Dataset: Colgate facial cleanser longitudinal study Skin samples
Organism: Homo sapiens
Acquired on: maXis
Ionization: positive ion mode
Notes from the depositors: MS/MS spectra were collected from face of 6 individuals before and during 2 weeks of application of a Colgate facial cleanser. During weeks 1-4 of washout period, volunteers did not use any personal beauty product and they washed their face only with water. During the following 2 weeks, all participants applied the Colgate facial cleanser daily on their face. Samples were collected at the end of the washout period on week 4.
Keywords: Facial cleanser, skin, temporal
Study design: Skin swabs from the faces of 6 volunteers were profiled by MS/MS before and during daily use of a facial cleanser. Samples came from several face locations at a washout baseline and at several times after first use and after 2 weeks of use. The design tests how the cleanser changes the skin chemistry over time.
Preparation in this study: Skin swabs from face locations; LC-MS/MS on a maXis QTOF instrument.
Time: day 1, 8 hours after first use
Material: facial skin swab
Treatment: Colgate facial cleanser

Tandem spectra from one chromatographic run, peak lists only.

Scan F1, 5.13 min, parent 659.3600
m=85.0637 h=44
m=123.0841 h=53
m=153.0938 h=51
m=161.0952 h=62
m=177.1196 h=40
m=185.1334 h=95
m=189.0825 h=40
m=189.1109 h=58
m=190.0970 h=44
m=205.1256 h=91
m=211.1329 h=43
m=224.9879 h=48
m=227.1253 h=65
m=253.1006 h=49
m=261.1527 h=40
m=266.2141 h=48
m=269.2143 h=46
m=276.1589 h=52
m=283.1650 h=41
m=297.1250 h=40
m=327.1306 h=38
m=335.2329 h=52
m=348.2800 h=51
m=353.2176 h=48
m=378.2332 h=40
m=393.1905 h=40
m=420.2385 h=47
m=431.2747 h=44
m=473.2404 h=40
m=519.2639 h=41
m=599.3303 h=40
m=624.3351 h=45
m=640.3683 h=44
m=641.4050 h=43
m=656.3796 h=43
m=657.3513 h=100

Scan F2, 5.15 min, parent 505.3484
m=93.0676 h=10
m=95.0860 h=7
m=97.0994 h=10
m=99.0430 h=8
m=157.1226 h=9
m=162.1330 h=7
m=178.0616 h=10
m=185.1162 h=11
m=192.0976 h=8
m=215.1113 h=9
m=231.0975 h=11
m=271.0731 h=8
m=277.1762 h=8
m=283.1633 h=10
m=293.1694 h=7
m=293.2116 h=9
m=305.1900 h=10
m=316.2000 h=9
m=317.1743 h=56
m=319.1838 h=9
m=339.2164 h=12
m=347.1811 h=14
m=351.2353 h=9
m=361.1983 h=14
m=371.2047 h=12
m=411.1709 h=8
m=445.3173 h=9
m=447.2642 h=9
m=485.2970 h=8
m=487.2981 h=10
m=487.3321 h=15
m=489.3185 h=11
m=502.3372 h=8
m=503.2013 h=8
m=503.3387 h=61
m=505.3471 h=100

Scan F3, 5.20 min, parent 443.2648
m=95.0818 h=27
m=119.0827 h=22
m=143.0667 h=19
m=149.1333 h=20
m=153.0534 h=20
m=155.1118 h=33
m=165.0911 h=20
m=170.0608 h=30
m=175.0311 h=18
m=175.1159 h=22
m=177.1300 h=26
m=193.1179 h=19
m=195.1339 h=18
m=209.1562 h=22
m=217.1211 h=21
m=221.1134 h=25
m=225.0036 h=20
m=233.1155 h=19
m=257.1606 h=22
m=275.1107 h=35
m=281.1953 h=23
m=287.2238 h=22
m=289.1073 h=20
m=294.2715 h=18
m=326.1752 h=21
m=327.1536 h=23
m=328.2620 h=19
m=339.1692 h=21
m=341.0735 h=21
m=391.2879 h=21
m=399.1748 h=24
m=409.2567 h=19
m=416.2118 h=29
m=440.3253 h=38
m=441.2587 h=34
m=443.2656 h=100

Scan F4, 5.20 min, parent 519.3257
m=113.0551 h=9
m=153.1001 h=12
m=176.1496 h=10
m=179.1095 h=11
m=194.1220 h=10
m=225.1096 h=13
m=225.1548 h=12
m=233.1430 h=15
m=235.0927 h=11
m=239.1296 h=15
m=243.1819 h=14
m=249.1155 h=11
m=251.1198 h=14
m=259.1518 h=12
m=265.1800 h=11
m=277.0225 h=11
m=278.1487 h=12
m=278.1778 h=10
m=289.1960 h=10
m=329.1780 h=10
m=330.1790 h=14
m=335.1399 h=9
m=351.1725 h=11
m=359.2162 h=18
m=363.2193 h=10
m=387.2754 h=12
m=426.2707 h=13
m=467.3113 h=14
m=471.3277 h=10
m=473.2840 h=13
m=476.1089 h=10
m=501.3574 h=13
m=502.3108 h=11
m=507.5034 h=10
m=517.2658 h=28
m=517.3120 h=100

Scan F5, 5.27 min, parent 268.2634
m=83.0821 h=3
m=109.1014 h=3
m=123.0995 h=3
m=125.0932 h=1
m=147.1078 h=3
m=173.1275 h=2
m=181.1193 h=3
m=191.0707 h=3
m=215.1812 h=2
m=227.1997 h=3
m=228.0847 h=2
m=228.1945 h=2
m=234.1789 h=1
m=238.2554 h=4
m=239.2563 h=2
m=240.2628 h=2
m=249.1635 h=4
m=250.2516 h=2
m=251.2108 h=2
m=251.2569 h=1
m=263.0598 h=3
m=268.2611 h=100

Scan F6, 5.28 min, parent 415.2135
m=104.0676 h=69
m=119.0890 h=56
m=120.0865 h=56
m=125.0972 h=39
m=129.0506 h=46
m=132.1031 h=63
m=156.0790 h=49
m=167.1031 h=53
m=169.1226 h=39
m=181.0519 h=46
m=197.1270 h=40
m=209.1525 h=49
m=216.1873 h=43
m=221.1599 h=52
m=222.1691 h=35
m=223.1294 h=48
m=225.1517 h=40
m=233.0818 h=42
m=234.1569 h=60
m=243.2089 h=52
m=261.1064 h=54
m=264.0152 h=43
m=278.2527 h=36
m=281.1404 h=39
m=291.1857 h=40
m=301.1710 h=40
m=323.0952 h=45
m=340.0981 h=52
m=353.2021 h=39
m=359.2139 h=36
m=377.2624 h=39
m=379.2469 h=36
m=395.3770 h=42
m=412.2399 h=40
m=413.2404 h=100
m=413.2837 h=63

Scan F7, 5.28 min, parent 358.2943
m=84.0766 h=52
m=121.1045 h=40
m=123.0808 h=40
m=139.1106 h=44
m=141.0919 h=30
m=145.0885 h=33
m=153.0950 h=37
m=159.1162 h=44
m=167.0716 h=32
m=175.1417 h=41
m=183.1438 h=46
m=191.1407 h=36
m=191.1890 h=53
m=201.1437 h=36
m=203.1753 h=44
m=209.1513 h=30
m=213.1561 h=34
m=230.1174 h=36
m=232.1700 h=36
m=257.1303 h=51
m=263.0566 h=41
m=266.1831 h=34
m=269.1440 h=33
m=274.1943 h=33
m=275.1996 h=60
m=293.2065 h=31
m=295.1870 h=36
m=298.2719 h=44
m=299.2640 h=39
m=303.1869 h=32
m=305.2047 h=31
m=317.1129 h=32
m=321.2474 h=68
m=321.2792 h=42
m=339.2993 h=100
m=354.1689 h=31

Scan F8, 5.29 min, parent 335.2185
m=84.0846 h=1
m=109.1019 h=1
m=115.0803 h=1
m=119.0820 h=1
m=123.1168 h=1
m=135.0799 h=1
m=157.1013 h=1
m=183.1028 h=1
m=213.1299 h=1
m=221.1173 h=1
m=223.2075 h=1
m=226.1393 h=1
m=233.1858 h=1
m=245.0758 h=1
m=249.0765 h=1
m=250.1724 h=1
m=254.1694 h=1
m=277.2124 h=1
m=294.2420 h=1
m=305.0601 h=1
m=311.0954 h=1
m=317.2122 h=2
m=319.2312 h=1
m=319.2824 h=1
m=333.1625 h=1
m=333.2051 h=1
m=335.2181 h=100

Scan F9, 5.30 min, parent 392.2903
m=81.0680 h=6
m=88.0343 h=5
m=109.0632 h=5
m=110.0703 h=37
m=124.9682 h=5
m=135.1106 h=5
m=149.0190 h=12
m=156.0756 h=20
m=157.0842 h=8
m=159.1193 h=5
m=163.0774 h=6
m=163.1140 h=4
m=165.0836 h=6
m=173.1329 h=7
m=181.0935 h=5
m=200.0394 h=7
m=203.1799 h=5
m=220.1073 h=6
m=227.0341 h=6
m=229.1546 h=5
m=235.1324 h=5
m=259.1949 h=6
m=275.2057 h=5
m=305.1707 h=6
m=309.2446 h=7
m=311.1212 h=5
m=323.2402 h=6
m=329.1892 h=6
m=331.1895 h=5
m=333.2017 h=5
m=341.2057 h=7
m=374.2884 h=8
m=383.1461 h=5
m=390.2194 h=6
m=390.2626 h=5
m=392.2861 h=100

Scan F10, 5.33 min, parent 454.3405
m=81.0721 h=18
m=99.0453 h=14
m=108.0593 h=13
m=119.0834 h=20
m=128.0854 h=13
m=133.0860 h=25
m=141.0915 h=21
m=155.1056 h=15
m=163.1111 h=18
m=183.1412 h=13
m=187.1088 h=12
m=187.1279 h=13
m=190.1703 h=13
m=194.0797 h=15
m=207.1179 h=12
m=213.1146 h=12
m=221.0289 h=13
m=239.1643 h=15
m=243.1841 h=18
m=251.1935 h=14
m=255.1922 h=12
m=268.1600 h=15
m=302.1726 h=18
m=305.1989 h=12
m=327.1315 h=16
m=383.2419 h=15
m=387.2767 h=13
m=394.2079 h=17
m=395.2917 h=19
m=408.3471 h=11
m=418.2351 h=12
m=434.2755 h=15
m=435.3264 h=22
m=435.3737 h=13
m=437.3250 h=12
m=454.3471 h=100

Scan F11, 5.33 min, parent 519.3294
m=153.0895 h=16
m=159.0839 h=13
m=167.1104 h=28
m=177.1281 h=15
m=181.0905 h=15
m=187.1128 h=21
m=189.1048 h=14
m=189.1362 h=14
m=203.1334 h=13
m=231.1712 h=14
m=235.1722 h=16
m=236.1464 h=13
m=243.1608 h=16
m=247.1594 h=16
m=251.1327 h=16
m=257.1473 h=15
m=267.1802 h=19
m=285.0707 h=16
m=293.1989 h=15
m=305.1832 h=16
m=339.1159 h=12
m=339.9401 h=14
m=345.1737 h=19
m=354.1591 h=19
m=358.2067 h=15
m=359.2399 h=12
m=413.2411 h=14
m=420.2843 h=17
m=421.3098 h=16
m=480.4849 h=15
m=499.3016 h=14
m=501.3145 h=28
m=501.3578 h=15
m=517.3179 h=51
m=517.3786 h=19
m=519.3337 h=100

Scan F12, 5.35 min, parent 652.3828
m=132.0919 h=11
m=151.0391 h=11
m=153.0569 h=10
m=157.0957 h=10
m=165.0527 h=28
m=167.0682 h=15
m=175.1469 h=13
m=179.0743 h=16
m=183.0993 h=11
m=188.1434 h=17
m=190.0585 h=13
m=211.1154 h=11
m=217.2072 h=12
m=227.1302 h=10
m=231.2168 h=12
m=234.1182 h=15
m=241.1377 h=13
m=274.2460 h=10
m=285.0595 h=11
m=289.1537 h=14
m=303.0841 h=32
m=310.1862 h=11
m=317.1062 h=14
m=335.2305 h=23
m=339.2188 h=11
m=364.1343 h=12
m=369.2441 h=100
m=427.3009 h=11
m=463.2818 h=13
m=521.2866 h=76
m=522.2902 h=29
m=538.3271 h=12
m=615.3165 h=10
m=635.3680 h=14
m=649.3528 h=14
m=650.3495 h=20

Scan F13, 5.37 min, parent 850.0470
m=98.0939 h=6
m=155.0747 h=9
m=163.0427 h=7
m=166.1453 h=9
m=184.0767 h=26
m=249.9051 h=8
m=253.1066 h=6
m=264.1296 h=7
m=271.1764 h=7
m=275.1234 h=6
m=281.1399 h=7
m=299.9297 h=7
m=305.1030 h=7
m=311.1246 h=11
m=317.2081 h=7
m=319.9357 h=8
m=337.2070 h=6
m=353.2170 h=6
m=408.2367 h=6
m=415.2822 h=6
m=427.3493 h=6
m=447.2887 h=8
m=451.9399 h=6
m=462.3096 h=6
m=521.2961 h=6
m=543.9566 h=6
m=563.9591 h=7
m=621.3295 h=7
m=675.9802 h=7
m=676.9799 h=6
m=693.9753 h=10
m=792.5251 h=6
m=808.0035 h=100
m=809.0021 h=40
m=847.4832 h=15
m=850.0491 h=78

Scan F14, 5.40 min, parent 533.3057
m=117.0886 h=12
m=132.0512 h=11
m=149.0933 h=12
m=162.0840 h=12
m=165.0909 h=14
m=169.1296 h=13
m=175.1455 h=12
m=177.0874 h=15
m=207.1423 h=11
m=209.0930 h=13
m=211.1033 h=18
m=211.1372 h=13
m=221.1244 h=13
m=227.1303 h=20
m=233.1089 h=16
m=239.1626 h=13
m=247.1205 h=12
m=247.9328 h=13
m=251.1588 h=14
m=261.1160 h=15
m=263.0811 h=11
m=265.1068 h=11
m=269.2416 h=12
m=275.1258 h=49
m=277.1974 h=13
m=280.2231 h=11
m=283.0325 h=12
m=307.1472 h=11
m=311.1056 h=14
m=377.2320 h=14
m=448.2527 h=12
m=483.2301 h=15
m=511.0221 h=12
m=517.3159 h=13
m=531.2878 h=75
m=531.3691 h=100

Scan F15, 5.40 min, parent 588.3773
m=101.0632 h=45
m=103.0402 h=42
m=135.0794 h=64
m=153.0952 h=62
m=158.1027 h=43
m=179.1083 h=50
m=185.1272 h=45
m=190.0842 h=42
m=193.0830 h=43
m=201.1422 h=41
m=203.1279 h=42
m=215.1208 h=41
m=219.1349 h=70
m=233.1490 h=45
m=235.2045 h=47
m=247.1624 h=43
m=251.0889 h=48
m=273.1103 h=49
m=277.1380 h=65
m=293.1697 h=67
m=298.2619 h=59
m=325.1455 h=50
m=337.0980 h=69
m=347.2296 h=78
m=367.2094 h=70
m=382.2845 h=52
m=401.2382 h=51
m=402.2730 h=42
m=405.1653 h=41
m=430.2242 h=48
m=444.2908 h=45
m=470.2957 h=41
m=555.3193 h=41
m=571.3314 h=53
m=586.3606 h=100
m=586.4109 h=41

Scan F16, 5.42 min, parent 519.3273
m=93.0707 h=10
m=95.0839 h=11
m=130.0842 h=13
m=133.0874 h=10
m=137.0639 h=11
m=163.0949 h=9
m=185.1304 h=17
m=189.1186 h=9
m=190.1375 h=9
m=202.0674 h=13
m=225.1034 h=10
m=225.1837 h=9
m=229.0630 h=11
m=234.2229 h=9
m=243.1351 h=9
m=245.1664 h=9
m=249.1403 h=18
m=253.0836 h=9
m=259.0806 h=11
m=260.1416 h=12
m=263.2336 h=12
m=264.1573 h=9
m=303.1488 h=11
m=329.2122 h=9
m=337.1063 h=36
m=401.2258 h=9
m=406.7486 h=9
m=419.2693 h=11
m=437.3063 h=9
m=441.3010 h=9
m=445.1908 h=10
m=501.3289 h=15
m=516.3058 h=16
m=517.1871 h=10
m=517.3160 h=55
m=519.3314 h=100

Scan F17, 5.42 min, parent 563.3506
m=97.0607 h=26
m=149.0694 h=27
m=167.1045 h=29
m=174.1013 h=26
m=185.0742 h=22
m=189.1220 h=22
m=204.0746 h=24
m=228.1016 h=27
m=233.1904 h=22
m=243.1624 h=21
m=249.1494 h=33
m=250.0054 h=20
m=250.1415 h=20
m=251.1263 h=40
m=275.1643 h=23
m=283.2264 h=20
m=285.0602 h=28
m=294.1798 h=28
m=311.1045 h=21
m=315.2037 h=26
m=321.1959 h=22
m=337.0985 h=87
m=338.1226 h=24
m=345.2159 h=31
m=354.2589 h=23
m=367.1833 h=20
m=369.1349 h=28
m=415.2103 h=23
m=417.1281 h=23
m=447.2790 h=38
m=458.2432 h=20
m=495.1626 h=21
m=527.3622 h=28
m=560.3349 h=33
m=561.3337 h=100
m=561.3682 h=40

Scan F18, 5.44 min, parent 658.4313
m=225.2227 h=1
m=263.2709 h=1
m=278.2837 h=7
m=290.2839 h=2
m=306.2785 h=3
m=308.2942 h=39
m=309.2957 h=8
m=310.3023 h=1
m=326.3047 h=14
m=327.3077 h=3
m=337.1110 h=1
m=338.1104 h=2
m=339.1104 h=1
m=340.1095 h=1
m=344.3156 h=100
m=345.3200 h=22
m=346.3199 h=2

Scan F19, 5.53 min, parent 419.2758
m=91.0519 h=4
m=116.9883 h=3
m=159.1116 h=3
m=161.0888 h=2
m=163.1111 h=3
m=165.1327 h=3
m=175.0910 h=4
m=185.0800 h=3
m=202.1304 h=2
m=218.1991 h=2
m=227.1259 h=3
m=231.1661 h=3
m=233.9714 h=1
m=235.1436 h=4
m=243.8176 h=1
m=261.1930 h=3
m=263.2020 h=3
m=276.1594 h=2
m=317.2070 h=4
m=319.1328 h=2
m=323.2382 h=3
m=343.1332 h=2
m=351.1500 h=4
m=353.2097 h=4
m=362.3026 h=2
m=372.2152 h=2
m=372.2683 h=2
m=374.1758 h=3
m=391.1835 h=2
m=400.2469 h=2
m=401.2669 h=3
m=410.2544 h=2
m=417.2124 h=3
m=417.2573 h=14
m=417.3353 h=2
m=419.2739 h=100

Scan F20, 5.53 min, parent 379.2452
m=111.0823 h=9
m=117.0597 h=13
m=135.1255 h=11
m=139.0074 h=8
m=159.1264 h=6
m=161.1027 h=9
m=165.0936 h=9
m=177.0792 h=7
m=184.1455 h=9
m=187.1497 h=10
m=189.1213 h=6
m=197.0940 h=7
m=203.1799 h=6
m=204.1822 h=10
m=205.1591 h=7
m=219.0965 h=7
m=220.1768 h=6
m=223.1420 h=6
m=226.0310 h=8
m=232.2095 h=7
m=239.0545 h=6
m=245.1481 h=7
m=249.0618 h=9
m=249.1469 h=9
m=249.1785 h=9
m=263.1274 h=6
m=267.1519 h=27
m=295.1585 h=9
m=308.2351 h=6
m=315.2386 h=9
m=343.2309 h=6
m=357.2360 h=7
m=361.2431 h=10
m=361.2730 h=10
m=377.2340 h=43
m=379.2420 h=100

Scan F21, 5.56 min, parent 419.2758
m=95.0765 h=5
m=101.0667 h=3
m=108.0869 h=5
m=136.1169 h=5
m=159.0766 h=4
m=159.1169 h=5
m=163.1477 h=4
m=170.1141 h=4
m=175.1125 h=4
m=177.1275 h=6
m=193.1015 h=5
m=201.1474 h=7
m=225.1659 h=5
m=243.1022 h=5
m=247.1553 h=4
m=275.1289 h=4
m=275.1625 h=4
m=276.1725 h=4
m=307.2622 h=6
m=320.2635 h=4
m=337.1050 h=4
m=341.2424 h=4
m=361.2824 h=5
m=362.2934 h=4
m=367.2976 h=4
m=375.2430 h=4
m=380.1434 h=4
m=381.2778 h=5
m=399.2804 h=4
m=400.2891 h=4
m=403.3002 h=4
m=404.2375 h=4
m=417.2140 h=7
m=417.2644 h=12
m=417.3420 h=10
m=419.2753 h=100

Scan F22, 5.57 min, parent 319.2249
m=99.0429 h=6
m=105.0664 h=9
m=165.1220 h=3
m=172.1166 h=6
m=177.1287 h=5
m=178.0752 h=2
m=201.1460 h=6
m=209.0845 h=4
m=211.1465 h=2
m=241.0309 h=6
m=255.2406 h=3
m=259.2325 h=5
m=263.2437 h=7
m=279.0261 h=4
m=281.2656 h=8
m=299.2632 h=9
m=300.2642 h=5
m=301.2166 h=7
m=301.2401 h=5
m=317.2046 h=10
m=317.2278 h=5
m=319.2205 h=100

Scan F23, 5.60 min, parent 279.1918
m=83.0872 h=6
m=94.0732 h=5
m=97.0622 h=4
m=109.0978 h=7
m=121.1007 h=10
m=133.0672 h=7
m=135.1137 h=10
m=137.0983 h=7
m=137.1350 h=3
m=141.0854 h=5
m=147.1161 h=7
m=153.0918 h=4
m=159.1199 h=6
m=162.1384 h=5
m=165.1208 h=4
m=167.1048 h=4
m=179.1346 h=6
m=179.1810 h=5
m=183.1003 h=5
m=185.1511 h=5
m=187.1491 h=6
m=197.1590 h=7
m=203.1417 h=5
m=203.1833 h=8
m=210.9675 h=5
m=217.1878 h=4
m=219.2055 h=4
m=222.1004 h=5
m=233.1323 h=5
m=243.2061 h=10
m=260.2145 h=4
m=261.2262 h=8
m=262.1869 h=5
m=277.1808 h=7
m=277.2114 h=13
m=279.1939 h=100

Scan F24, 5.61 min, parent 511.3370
m=97.0617 h=17
m=121.1002 h=18
m=125.1011 h=15
m=133.0828 h=13
m=139.1172 h=16
m=149.1340 h=18
m=157.0691 h=14
m=161.0898 h=16
m=171.1009 h=17
m=175.1499 h=18
m=186.1138 h=13
m=193.0950 h=13
m=209.1513 h=13
m=216.1819 h=16
m=217.1049 h=15
m=225.1077 h=13
m=227.1603 h=23
m=233.1513 h=13
m=259.1602 h=19
m=277.1722 h=19
m=279.1897 h=15
m=305.1653 h=13
m=331.2048 h=17
m=351.2075 h=23
m=352.2249 h=15
m=389.2321 h=13
m=457.3592 h=14
m=475.3013 h=15
m=477.3369 h=18
m=480.9771 h=18
m=491.3130 h=15
m=491.3521 h=14
m=508.3018 h=19
m=509.2694 h=21
m=509.3102 h=31
m=511.3373 h=100

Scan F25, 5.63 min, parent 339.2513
m=109.1028 h=24
m=114.0487 h=3
m=148.1190 h=6
m=155.1050 h=6
m=158.1269 h=13
m=163.1084 h=17
m=177.1280 h=9
m=181.0414 h=12
m=183.1098 h=10
m=187.1469 h=5
m=201.0972 h=5
m=233.0472 h=10
m=235.1675 h=11
m=235.2045 h=10
m=257.2052 h=8
m=275.1595 h=6
m=275.1974 h=10
m=276.8704 h=7
m=279.1875 h=7
m=292.2116 h=6
m=293.1971 h=7
m=295.2149 h=5
m=303.1482 h=2
m=303.2329 h=7
m=305.2151 h=10
m=319.2390 h=5
m=321.2396 h=14
m=322.1624 h=8
m=322.2181 h=7
m=322.2728 h=7
m=325.3045 h=7
m=333.1730 h=4
m=337.1030 h=100
m=337.1888 h=6
m=337.2351 h=41
m=339.2501 h=51

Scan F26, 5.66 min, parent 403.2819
m=157.0117 h=3
m=159.1182 h=1
m=178.1669 h=4
m=209.1506 h=3
m=210.1627 h=3
m=211.0056 h=3
m=218.1999 h=3
m=242.1895 h=4
m=249.1081 h=3
m=262.0156 h=3
m=265.0850 h=3
m=275.1270 h=2
m=278.1732 h=3
m=280.1970 h=5
m=297.1839 h=4
m=304.1629 h=4
m=327.2621 h=5
m=365.1361 h=1
m=365.1989 h=3
m=366.3345 h=1
m=367.2295 h=3
m=383.2741 h=6
m=384.3019 h=3
m=385.2698 h=7
m=401.1617 h=4
m=401.2094 h=1
m=401.2756 h=12
m=401.3300 h=4
m=403.2817 h=100

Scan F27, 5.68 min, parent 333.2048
m=95.0817 h=33
m=101.0629 h=29
m=109.0648 h=37
m=136.1231 h=40
m=140.0676 h=38
m=149.0602 h=42
m=150.0636 h=29
m=157.1243 h=49
m=167.1013 h=37
m=176.1490 h=34
m=189.1072 h=26
m=189.1449 h=41
m=199.1382 h=29
m=205.0907 h=35
m=213.1920 h=43
m=216.0380 h=36
m=217.0982 h=56
m=219.2137 h=54
m=231.0975 h=47
m=247.1601 h=35
m=253.2182 h=25
m=255.2283 h=45
m=267.1513 h=26
m=271.1859 h=39
m=271.2189 h=54
m=272.2044 h=33
m=289.1744 h=24
m=293.1681 h=44
m=295.2179 h=31
m=296.2296 h=28
m=297.2315 h=34
m=300.2638 h=45
m=314.1721 h=29
m=315.1883 h=100
m=315.2290 h=65
m=331.2182 h=51

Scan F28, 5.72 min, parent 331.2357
m=85.0677 h=5
m=95.0854 h=5
m=97.0656 h=6
m=100.1225 h=8
m=105.0348 h=4
m=117.0920 h=5
m=125.0950 h=3
m=129.0555 h=3
m=149.0575 h=25
m=210.0137 h=6
m=225.1134 h=5
m=232.1453 h=3
m=233.1165 h=4
m=241.8796 h=2
m=244.1787 h=8
m=251.1974 h=4
m=253.2135 h=12
m=254.8372 h=5
m=255.0907 h=4
m=255.2305 h=11
m=258.1204 h=5
m=270.2257 h=3
m=271.2016 h=100
m=272.2069 h=19
m=273.2024 h=7
m=294.2138 h=6
m=294.2350 h=3
m=297.2400 h=8
m=313.1708 h=7
m=313.2106 h=7
m=315.2344 h=7
m=329.2043 h=4
m=329.2659 h=9

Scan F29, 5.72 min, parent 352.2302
m=81.0705 h=34
m=95.0506 h=20
m=95.0873 h=24
m=99.0421 h=19
m=111.1186 h=23
m=121.0987 h=18
m=123.1158 h=16
m=124.1169 h=21
m=132.0531 h=24
m=135.1183 h=29
m=149.1321 h=38
m=157.0992 h=16
m=163.1098 h=28
m=163.1467 h=27
m=165.0885 h=33
m=173.1280 h=18
m=189.1605 h=20
m=202.0898 h=20
m=214.0871 h=25
m=253.1345 h=21
m=253.2154 h=22
m=263.1836 h=18
m=275.2090 h=28
m=306.1986 h=19
m=308.2873 h=23
m=313.1793 h=30
m=313.2715 h=16
m=327.1648 h=16
m=331.1948 h=20
m=332.2231 h=17
m=333.2883 h=43
m=335.1698 h=20
m=335.2554 h=14
m=335.2829 h=15
m=350.2369 h=19
m=352.2296 h=100

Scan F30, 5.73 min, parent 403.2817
m=105.0294 h=11
m=111.1531 h=13
m=114.0545 h=15
m=161.0902 h=16
m=161.1342 h=11
m=163.0733 h=17
m=167.1077 h=15
m=175.1152 h=11
m=183.1055 h=8
m=189.1069 h=9
m=215.1331 h=9
m=220.2215 h=12
m=229.1577 h=10
m=237.2309 h=22
m=239.1274 h=12
m=261.1495 h=9
m=269.2094 h=9
m=279.1227 h=8
m=282.2844 h=34
m=283.1258 h=11
m=283.2798 h=8
m=314.1733 h=10
m=326.2304 h=12
m=342.2138 h=14
m=363.1685 h=16
m=363.2166 h=16
m=364.9597 h=10
m=373.1646 h=12
m=383.1455 h=11
m=383.2789 h=16
m=385.3165 h=20
m=388.2371 h=9
m=401.2372 h=12
m=401.2876 h=70
m=401.3513 h=13
m=403.2822 h=100

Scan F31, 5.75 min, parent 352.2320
m=81.0710 h=36
m=133.1051 h=35
m=147.1139 h=35
m=153.0901 h=32
m=160.0400 h=38
m=163.1463 h=23
m=169.1214 h=32
m=175.1147 h=19
m=175.1497 h=36
m=177.1291 h=20
m=185.0378 h=17
m=189.1240 h=23
m=189.1624 h=23
m=213.1774 h=13
m=231.0500 h=17
m=235.0481 h=18
m=239.1393 h=26
m=243.1971 h=20
m=251.1258 h=13
m=253.1261 h=19
m=261.2273 h=48
m=267.1673 h=17
m=270.1483 h=17
m=286.1832 h=23
m=291.1887 h=19
m=309.2480 h=21
m=313.1810 h=37
m=315.2183 h=21
m=331.1942 h=56
m=333.2127 h=19
m=334.1779 h=22
m=335.2544 h=46
m=349.1167 h=13
m=350.2237 h=32
m=350.2785 h=27
m=352.2274 h=100

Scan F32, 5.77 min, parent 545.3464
m=127.0686 h=32
m=140.0564 h=25
m=150.1354 h=30
m=153.0519 h=31
m=171.1147 h=27
m=179.1122 h=27
m=195.0984 h=34
m=211.0921 h=26
m=211.1516 h=23
m=219.1700 h=29
m=221.1439 h=23
m=240.1940 h=26
m=247.2015 h=25
m=262.0934 h=25
m=263.2018 h=28
m=264.0403 h=28
m=267.1508 h=23
m=272.2236 h=51
m=281.1901 h=26
m=295.2125 h=48
m=323.1591 h=29
m=331.1993 h=27
m=345.2547 h=27
m=352.1225 h=25
m=369.2304 h=26
m=387.2506 h=30
m=403.2228 h=23
m=403.2978 h=34
m=423.2621 h=24
m=429.2476 h=26
m=469.3066 h=30
m=487.2857 h=25
m=508.3809 h=31
m=529.3291 h=34
m=543.2830 h=49
m=543.3237 h=100

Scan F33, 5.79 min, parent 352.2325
m=85.0121 h=38
m=105.0707 h=62
m=118.0659 h=42
m=121.0612 h=28
m=135.1329 h=27
m=138.1277 h=31
m=148.0222 h=30
m=149.1133 h=29
m=175.1319 h=39
m=175.1631 h=43
m=179.1076 h=34
m=184.0499 h=39
m=189.1761 h=27
m=197.1254 h=42
m=214.1588 h=35
m=221.1001 h=39
m=231.1980 h=100
m=232.2095 h=39
m=233.1319 h=31
m=233.1688 h=27
m=243.2103 h=27
m=245.1368 h=41
m=257.2073 h=32
m=275.1902 h=31
m=289.0887 h=27
m=289.1531 h=43
m=290.1335 h=42
m=293.0757 h=49
m=293.2336 h=33
m=305.2042 h=33
m=307.1355 h=34
m=309.1848 h=29
m=325.1633 h=43
m=326.1749 h=40
m=328.2122 h=28
m=331.2138 h=31

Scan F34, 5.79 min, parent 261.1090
m=91.0532 h=11
m=109.0754 h=8
m=159.1203 h=7
m=199.1362 h=5
m=201.1548 h=9
m=208.1805 h=7
m=215.1087 h=7
m=217.1291 h=10
m=225.1385 h=5
m=227.1328 h=6
m=243.1098 h=9
m=244.2354 h=7
m=245.1552 h=7
m=259.1265 h=7
m=259.2812 h=7
m=261.1096 h=100

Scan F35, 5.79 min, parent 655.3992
m=97.0629 h=16
m=101.0677 h=16
m=105.0532 h=21
m=137.1308 h=23
m=163.0614 h=19
m=165.0941 h=17
m=175.0829 h=16
m=209.0740 h=16
m=217.1087 h=18
m=223.2066 h=17
m=227.1639 h=23
m=239.2425 h=45
m=257.1513 h=26
m=259.1716 h=17
m=277.2191 h=21
m=291.1855 h=17
m=299.0214 h=19
m=313.2350 h=19
m=313.2747 h=39
m=331.1799 h=20
m=331.2835 h=100
m=332.2878 h=35
m=333.1554 h=19
m=338.1065 h=25
m=385.2272 h=18
m=413.2184 h=20
m=433.3109 h=22
m=447.3181 h=18
m=451.3208 h=17
m=454.1823 h=17
m=639.4262 h=43
m=653.3026 h=19
m=653.3660 h=37
m=653.4208 h=16
m=653.4655 h=16
m=655.3976 h=45

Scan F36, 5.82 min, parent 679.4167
m=147.1096 h=7
m=149.1349 h=8
m=163.1130 h=7
m=165.0529 h=8
m=166.0912 h=8
m=167.1112 h=15
m=187.1075 h=7
m=206.1249 h=8
m=211.0953 h=9
m=263.1322 h=7
m=277.1374 h=9
m=283.1648 h=7
m=318.0870 h=8
m=323.1227 h=8
m=335.2179 h=12
m=337.0974 h=13
m=357.3018 h=7
m=365.1316 h=8
m=387.3001 h=7
m=410.2053 h=8
m=413.2210 h=8
m=414.2159 h=9
m=449.1921 h=7
m=450.2350 h=10
m=473.3198 h=10
m=486.2256 h=7
m=486.3362 h=7
m=491.3145 h=22
m=492.2975 h=10
m=492.3253 h=13
m=525.3124 h=9
m=676.4023 h=9
m=676.4379 h=8
m=677.3578 h=14
m=677.4161 h=28
m=679.4165 h=100

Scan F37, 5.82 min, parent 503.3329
m=95.0877 h=9
m=111.0819 h=14
m=118.0865 h=6
m=131.0822 h=6
m=138.1028 h=7
m=143.1030 h=7
m=147.1021 h=8
m=165.1296 h=7
m=167.1435 h=7
m=197.0795 h=9
m=197.1238 h=7
m=201.1540 h=6
m=208.1464 h=6
m=216.1118 h=7
m=229.1423 h=6
m=249.1476 h=6
m=261.1112 h=6
m=267.1716 h=7
m=283.0559 h=8
m=307.1528 h=7
m=309.2122 h=6
m=333.1992 h=7
m=334.1750 h=7
m=387.2515 h=24
m=388.2498 h=6
m=402.3079 h=7
m=407.2887 h=7
m=432.1804 h=6
m=443.2820 h=7
m=443.3168 h=11
m=459.3183 h=7
m=487.3417 h=8
m=501.2300 h=6
m=501.2779 h=23
m=501.3172 h=19
m=503.3294 h=100

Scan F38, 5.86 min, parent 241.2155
m=85.0978 h=35
m=95.0869 h=27
m=98.0663 h=46
m=121.0996 h=38
m=139.1469 h=24
m=143.1055 h=7
m=154.1292 h=42
m=157.1296 h=42
m=163.1498 h=85
m=168.1482 h=31
m=181.1348 h=42
m=181.1900 h=25
m=182.1566 h=44
m=199.1713 h=31
m=201.1749 h=35
m=205.1973 h=72
m=223.2038 h=61
m=241.2117 h=100

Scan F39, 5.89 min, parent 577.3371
m=107.0469 h=11
m=123.0754 h=12
m=125.0945 h=20
m=131.0922 h=13
m=141.0621 h=13
m=155.1058 h=12
m=205.1591 h=11
m=222.1216 h=17
m=223.2056 h=12
m=227.1359 h=14
m=231.1358 h=19
m=237.0455 h=11
m=247.1291 h=15
m=251.1599 h=13
m=253.0997 h=12
m=261.1505 h=24
m=265.1142 h=15
m=275.1279 h=32
m=276.1271 h=23
m=287.1604 h=11
m=290.1823 h=26
m=291.1894 h=15
m=311.1591 h=11
m=315.2033 h=11
m=325.2469 h=15
m=335.2500 h=12
m=337.0955 h=13
m=350.2179 h=12
m=371.2632 h=12
m=467.2579 h=12
m=545.3549 h=13
m=559.3294 h=14
m=574.3080 h=11
m=574.3503 h=13
m=575.3299 h=42
m=577.3312 h=100

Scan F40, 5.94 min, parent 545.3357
m=119.0859 h=2
m=123.0799 h=2
m=125.0922 h=1
m=126.0921 h=2
m=133.0796 h=2
m=147.1006 h=2
m=175.1064 h=1
m=185.1191 h=2
m=187.1146 h=3
m=191.1414 h=2
m=197.1316 h=3
m=199.1638 h=2
m=206.1245 h=3
m=211.1316 h=2
m=227.1207 h=2
m=233.1554 h=2
m=239.1004 h=2
m=279.1658 h=2
m=287.0787 h=1
m=315.2189 h=2
m=333.2188 h=2
m=353.2823 h=2
m=357.1948 h=2
m=363.2069 h=3
m=364.2607 h=2
m=375.2481 h=2
m=387.2913 h=2
m=449.2892 h=2
m=487.2932 h=2
m=489.3346 h=2
m=508.3675 h=3
m=509.3701 h=2
m=525.3727 h=2
m=529.4274 h=2
m=543.3188 h=6
m=545.3304 h=100
